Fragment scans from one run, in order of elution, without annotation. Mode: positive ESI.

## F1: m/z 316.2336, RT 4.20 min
86.0990:999
132.1060:56
157.1384:537
185.1341:335
245.1927:54

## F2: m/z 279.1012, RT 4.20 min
50.0435:15
55.0559:19
57.0716:30
65.0407:28
77.0775:17
86.0991:216
91.0573:34
92.0523:114
97.0677:67
105.0729:19
108.0476:155
115.0787:45
118.1105:19
120.0845:170
122.0748:17
124.0907:234
149.0279:509
156.0159:128
166.0910:38
173.0567:42
201.0525:227
204.0501:233
213.1210:21
219.0634:298
233.1399:28
279.1009:999

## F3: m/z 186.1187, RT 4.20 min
55.0562:102
69.0357:84
83.0516:30
83.0881:203
98.0995:46
109.0681:49
126.0953:999
186.1183:315

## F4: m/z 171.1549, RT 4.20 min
55.0562:308
68.0077:38
69.0720:74
72.0466:999
83.0880:404
86.0990:189
89.0737:987
89.9422:84
93.0728:88
107.0891:77
107.9538:84
111.0837:332
125.0999:184
130.9708:94
148.9816:172
153.0961:48
171.1544:938

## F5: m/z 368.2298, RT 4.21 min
96.0835:35
124.0796:229
136.0799:340
164.0756:999
182.0868:968
323.1695:46

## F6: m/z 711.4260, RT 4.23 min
70.0673:999
86.0991:213
139.0910:39
141.1067:80
155.1228:61
157.1024:37
167.0867:270
185.0978:67
200.1455:120
228.1422:50
229.1620:288
238.1253:180
256.1367:87
300.1977:36
465.2574:70
483.2717:99
484.2902:198

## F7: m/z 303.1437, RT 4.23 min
86.0990:413
87.1025:101
132.1058:52
143.1224:245
144.1255:99
171.1178:76
172.1219:31
180.1071:66
200.1005:31
201.1445:46
212.1135:43
229.1405:324
240.1100:34
257.1362:999
259.1519:39
285.1313:94
303.1428:363

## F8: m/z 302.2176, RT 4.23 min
86.0990:999
91.0569:33
121.0687:32
132.1059:125
143.1223:664
171.1181:259

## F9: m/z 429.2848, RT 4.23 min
70.0673:999
86.0990:202
173.1340:141
229.1616:799

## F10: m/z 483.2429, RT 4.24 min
56.0515:212
61.0127:103
70.0672:73
72.0833:46
86.0990:178
91.0573:118
104.0561:260
104.1200:47
107.0523:298
119.0531:112
120.0843:83
121.0684:91
132.1060:100
136.0799:999
147.0475:60
164.0760:82
174.0970:332
189.1289:152
219.1195:820
247.1138:49
267.1240:732
295.1200:350
320.1743:119
330.1596:52
352.1418:79
369.7812:52
410.8832:57

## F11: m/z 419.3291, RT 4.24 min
57.0719:559
70.0673:100
71.0878:999
84.0835:41
85.1038:538
86.0990:87
121.0326:53
127.1520:105
137.9965:42
149.0280:921

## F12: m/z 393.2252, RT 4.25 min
53.9574:40
69.0721:55
70.0311:45
86.0990:569
87.0579:101
91.0569:52
110.9948:43
120.0846:999
130.0692:211
141.1381:48
142.0905:70
155.1223:160
166.0915:70
172.0806:73
175.0917:89
183.1187:56
200.1457:493
217.1038:133
228.1402:124
229.8429:46
234.1313:452
262.1266:195
289.1642:54
359.1678:63

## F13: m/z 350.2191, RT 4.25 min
67.0566:35
69.0722:65
79.0565:32
86.0991:999
107.0528:40
115.0427:64
120.0844:179
121.1048:31
157.1384:516
166.0914:154
185.1343:258
225.0961:30
237.1316:53
242.9747:32
290.9593:37

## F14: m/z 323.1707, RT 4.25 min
96.0838:64
124.0796:331
136.0799:533
164.0756:999
182.0868:827

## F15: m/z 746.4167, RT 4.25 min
69.0720:59
72.0830:220
84.0470:79
86.0990:999
102.0581:130
124.0431:32
132.1062:60
141.0701:89
159.0814:112
185.1704:42
187.0771:175
201.1294:60
219.1405:32
229.1258:53
300.1643:148
399.2361:73
528.2837:49

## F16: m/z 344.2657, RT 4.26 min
55.0561:33
69.0721:45
72.0830:453
86.0991:999
185.1705:498
213.1662:311
231.1774:42

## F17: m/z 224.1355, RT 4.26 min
58.0671:178
60.0829:84
77.0408:33
79.0566:234
91.0570:197
93.0728:692
95.0521:51
103.0576:32
105.0480:25
113.9670:22
119.0528:65
121.0685:220
155.9796:38
165.0598:376
200.9784:22
224.1349:999

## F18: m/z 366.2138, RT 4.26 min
60.0464:197
85.0674:37
86.0991:596
87.0579:286
97.0676:39
105.0733:56
120.0845:999
126.0254:44
128.1113:66
132.1061:72
144.0855:166
162.0961:204
166.0912:75
173.1341:635
183.1203:40
201.1288:202
207.1192:936
235.1151:234
279.1784:62

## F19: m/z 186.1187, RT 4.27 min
55.0562:122
55.9364:31
69.0356:68
81.0724:36
83.0517:36
83.0881:218
109.0681:68
126.0953:999
186.1181:303

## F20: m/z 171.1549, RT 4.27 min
55.0562:352
55.0587:55
69.0721:186
71.9316:55
72.0466:999
83.0881:514
89.0737:767
89.9429:90
93.0727:169
107.0891:103
107.9542:40
111.0839:513
125.1000:339
130.9706:79
148.9818:134
153.0963:92
171.1545:854

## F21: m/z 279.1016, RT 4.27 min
55.0563:34
57.0719:37
65.0407:24
81.0725:32
83.0879:29
91.0570:32
92.0524:101
95.0522:31
95.0884:18
97.0676:40
108.0477:138
115.0790:26
117.0734:26
117.0825:19
120.0842:31
123.1204:96
124.0909:187
126.0953:52
149.0280:577
154.0914:36
156.0157:93
173.0573:47
189.1195:25
201.0529:237
204.0506:161
206.1235:103
213.1180:24
219.0637:315
236.9737:19
279.1012:999

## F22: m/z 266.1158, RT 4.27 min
101.0628:52
121.1047:38
134.0501:213
165.0282:138
167.0312:31
182.0551:999
194.0553:52
231.0773:72
248.1041:298
248.1272:43
266.1150:977

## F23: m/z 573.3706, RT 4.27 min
50.9709:60
53.0619:62
55.0563:105
58.9207:52
70.0675:500
72.0828:503
86.0990:216
90.9362:62
112.0905:130
115.0904:72
159.0964:410
169.1390:82
185.1084:85
239.1575:224
256.1846:119
301.1647:155
439.3395:73
573.3688:999

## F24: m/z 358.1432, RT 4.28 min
69.0720:86
79.0565:46
81.0724:148
84.0834:72
89.9410:46
97.0679:88
99.0470:82
107.9254:44
109.0683:147
123.1201:49
126.0259:377
137.0641:999
189.0971:114
211.9836:47
215.1127:116
216.1299:46
222.0863:143
233.1238:516
234.0867:88
358.1424:376

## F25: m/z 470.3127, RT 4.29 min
70.0673:999
86.0990:219
141.1064:37
143.1222:281
169.1030:31
171.1177:111
229.1615:881
300.2012:106

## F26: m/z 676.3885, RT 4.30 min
56.0516:40
70.0673:999
84.0470:92
86.0991:147
101.0740:73
115.0903:241
120.0845:103
132.1057:51
154.1025:35
155.0861:42
198.1293:77
221.1354:48
226.1256:330
297.1652:70
428.2633:462
545.2902:35

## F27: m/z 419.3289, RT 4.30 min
56.0514:43
57.0719:585
71.0877:979
85.1038:562
93.0261:45
127.1520:90
149.0279:999
288.1471:49
304.2471:46

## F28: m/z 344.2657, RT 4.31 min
55.0562:61
72.0830:759
86.0990:999
185.1705:521
213.1664:372
245.1927:58

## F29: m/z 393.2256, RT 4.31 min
72.0828:62
86.0990:999
86.8957:70
87.0580:102
87.8944:55
98.0267:111
103.0574:66
120.0845:724
130.0695:121
138.0955:184
141.1066:108
155.1229:264
166.0916:137
175.0930:76
183.1186:175
200.1454:963
228.1412:338
234.1305:273
262.1278:92
344.7049:64

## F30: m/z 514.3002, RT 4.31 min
55.0562:183
70.0675:82
81.0724:95
86.0991:142
91.0569:57
95.0883:131
105.0726:53
108.0144:73
120.0842:66
126.0258:999
129.0732:74
131.0896:59
143.0898:79
155.0900:50
157.1061:62
159.1212:57
169.1060:77
179.0910:112
197.1379:66
199.1548:57
208.0702:401
209.1390:103
211.1543:231
225.1713:54
235.1541:70
237.1713:48
251.1859:60
252.1945:100
253.1661:107
261.1717:139
312.0269:51
317.2361:111
335.2462:824
353.2563:67
460.2647:444
478.2767:235

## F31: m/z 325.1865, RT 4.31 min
55.0562:334
81.0724:39
83.0880:505
126.0953:999
136.0800:273
137.0641:92
164.0759:136
182.0862:146
183.0714:46
200.0979:70

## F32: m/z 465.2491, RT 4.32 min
70.0672:39
72.0832:51
84.0468:93
86.0990:999
93.9809:42
96.0470:43
102.0581:122
120.0846:331
141.0701:129
159.0819:118
166.0925:59
172.2034:47
187.0773:198
240.1297:35
261.9778:41
272.1682:61
279.1788:182
300.1645:130
351.0635:50

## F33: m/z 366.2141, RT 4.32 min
60.0464:201
86.0991:716
87.0580:179
120.0845:382
128.1109:87
166.0913:155
173.1338:999
201.1297:339
207.1192:166

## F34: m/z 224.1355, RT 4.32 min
53.0405:28
58.0671:129
60.0828:70
71.0514:39
77.0410:22
79.0567:222
91.0570:189
93.0728:667
95.0519:38
99.0469:27
103.0572:23
113.9673:29
119.0527:78
121.0685:229
126.0260:61
155.9793:23
165.0597:331
200.9791:23
224.1350:999

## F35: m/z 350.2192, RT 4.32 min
86.0990:311
93.0727:39
115.0421:38
120.0845:999
132.1055:37
153.0952:44
157.1382:85
163.0799:33
164.0752:45
166.0914:39
181.0914:86
185.1355:38
191.1238:306
199.1025:64
219.1195:158
279.1792:37
337.0652:31

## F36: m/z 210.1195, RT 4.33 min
67.0564:65
81.0598:34
95.0885:147
96.0837:107
110.0634:72
122.1007:37
123.0843:88
124.0796:999
125.0874:32
137.1001:39
164.1123:271
165.0966:87
167.0997:53
192.1081:195
210.1190:407

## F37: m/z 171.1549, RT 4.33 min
55.0562:400
59.0868:39
69.0720:114
72.0466:999
83.0881:423
89.0737:879
89.9427:82
93.0729:218
100.1152:53
107.0888:105
111.0840:564
119.1566:43
125.1001:402
130.9704:52
148.9822:112
149.8223:33
153.0954:51
171.1544:920

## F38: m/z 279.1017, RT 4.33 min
55.0562:31
72.0830:163
81.0725:32
86.0994:26
91.0569:34
92.0523:89
95.0633:25
97.0680:29
105.0733:36
108.0478:107
117.0744:24
120.0846:269
121.0312:31
122.0753:28
124.0908:175
132.1059:35
149.0280:693
156.0163:90
173.0570:65
180.1075:80
201.0529:266
204.0499:165
213.1202:25
219.0637:359
279.1013:999

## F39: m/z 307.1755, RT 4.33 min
124.0797:76
126.0951:53
136.0800:526
138.0956:500
152.0752:179
164.0756:999
170.0861:62
182.0869:250
289.1635:48
307.1742:75

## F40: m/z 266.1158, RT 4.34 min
57.9927:42
95.1297:51
101.0628:84
123.0842:141
134.0503:234
165.0282:85
182.0553:999
231.0769:99
248.1035:326
262.7145:51
266.1153:980

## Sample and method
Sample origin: Mus musculus
Instrument: Q Exactive
Study: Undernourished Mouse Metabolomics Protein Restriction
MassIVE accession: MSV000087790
